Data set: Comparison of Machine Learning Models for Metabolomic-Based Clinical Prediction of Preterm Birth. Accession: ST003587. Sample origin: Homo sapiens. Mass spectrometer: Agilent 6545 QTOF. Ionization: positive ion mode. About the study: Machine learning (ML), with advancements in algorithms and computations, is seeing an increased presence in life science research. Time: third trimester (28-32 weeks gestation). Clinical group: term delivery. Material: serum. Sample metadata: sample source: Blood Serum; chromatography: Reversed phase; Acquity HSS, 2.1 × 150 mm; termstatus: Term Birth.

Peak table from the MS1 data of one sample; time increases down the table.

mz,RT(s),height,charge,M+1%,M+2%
156.138,355,3.3e3,1,11,-
285.129,355,1.2e3,-,-,-
355.125,356,1.5e3,-,-,-
273.166,357,3.1e3,1,11,-
551.302,357,1.8e3,1,30,-
343.171,357,1.7e3,-,-,-
211.095,357,9.0e2,-,-,-
279.156,357,8.4e2,-,-,-
260.101,357,8.1e2,-,-,-
179.104,357,4.5e3,1,11,-
285.166,357,3.4e3,1,15,-
149.059,357,1.8e3,-,-,-
626.378,357,1.2e3,-,-,-
464.190,357,1.7e3,-,-,-
251.161,357,9.6e2,-,-,-
389.213,357,8.3e2,-,-,-
414.304,358,8.0e2,-,-,-
625.375,358,4.1e3,-,-,-
152.016,358,2.0e3,-,-,-
327.176,358,1.2e3,-,-,-
289.140,358,1.8e3,-,-,-
310.200,358,8.6e2,-,-,-
420.263,359,2.0e3,-,-,-
177.090,359,1.1e3,-,-,-
139.111,359,2.6e3,-,-,-
157.122,359,1.6e3,-,-,-
595.328,359,1.3e3,-,-,-
195.098,359,3.7e3,-,-,-
219.097,359,1.8e3,-,-,-
144.138,359,1.7e3,-,-,-
333.143,360,4.7e3,1,15,-
262.140,360,1.7e3,-,-,-
217.081,360,8.8e2,-,-,-
209.078,360,8.6e2,-,-,-
669.401,360,2.2e3,1,28,-
243.156,361,2.2e3,1,17,-
283.114,361,1.3e3,-,-,-
249.109,361,2.2e3,-,-,-
318.130,361,1.0e3,-,-,-
346.195,362,1.7e3,2,33,-
295.150,362,1.4e3,-,-,-
149.023,362,1.3e3,-,-,-
341.156,363,1.9e3,1,19,-
295.189,363,1.3e3,-,-,-
142.122,363,7.9e2,-,-,-
181.122,363,5.7e3,1,12,-
271.149,363,3.8e3,1,16,-
458.330,363,1.2e3,-,-,-
123.080,363,9.7e2,-,-,-
368.208,364,2.0e3,2,37,-
177.148,364,9.0e2,-,-,-
339.154,364,8.5e2,-,-,-
247.129,364,8.2e2,-,-,-
207.098,365,5.5e3,1,11,-
352.172,365,1.9e3,-,-,-
111.080,365,9.5e2,-,-,-
235.130,365,1.7e3,-,-,-
223.094,365,1.5e3,-,-,-
313.161,365,1.4e3,-,-,-
261.107,365,1.3e3,-,-,-
292.153,365,8.4e2,-,-,-
247.153,365,4.2e3,-,-,-
713.427,365,1.0e3,-,-,-
639.354,365,9.0e2,-,-,-
291.117,366,5.7e3,1,13,-
163.567,366,4.1e3,2,15,-
143.054,366,3.0e3,-,-,-
387.197,366,1.4e3,-,-,-
537.263,366,8.0e2,-,-,-
317.192,366,2.5e3,-,-,-
315.156,367,5.2e3,1,16,-
172.133,367,1.9e3,-,-,-
257.117,367,7.8e2,-,-,-
239.088,368,5.1e3,1,12,-
390.221,368,1.7e3,-,-,-
369.150,368,7.8e2,-,-,-
287.146,368,1.2e3,-,-,-
502.357,368,1.2e3,1,30,-
255.120,368,3.4e3,1,13,-
192.100,368,1.2e3,-,-,-
231.060,368,8.2e2,-,-,-
433.239,369,1.4e3,-,-,-
141.554,370,1.9e3,-,-,-
185.116,370,1.8e3,-,-,-
247.091,370,8.4e2,-,-,-
315.176,370,2.3e3,1,17,-
339.176,370,1.7e3,1,18,-
431.223,370,1.0e3,-,-,-
285.095,371,4.3e3,1,13,-
412.234,371,1.4e3,2,46,-
227.059,372,1.2e3,-,-,-
147.080,372,1.2e3,-,-,-
171.101,372,1.1e3,-,-,-
125.096,372,8.5e2,-,-,-
211.094,372,4.4e3,1,10,-
233.075,372,2.2e3,-,-,-
265.140,372,2.2e3,-,-,-
134.546,372,1.5e3,-,-,-
546.383,373,1.1e3,-,-,-
318.130,373,1.5e3,-,-,-
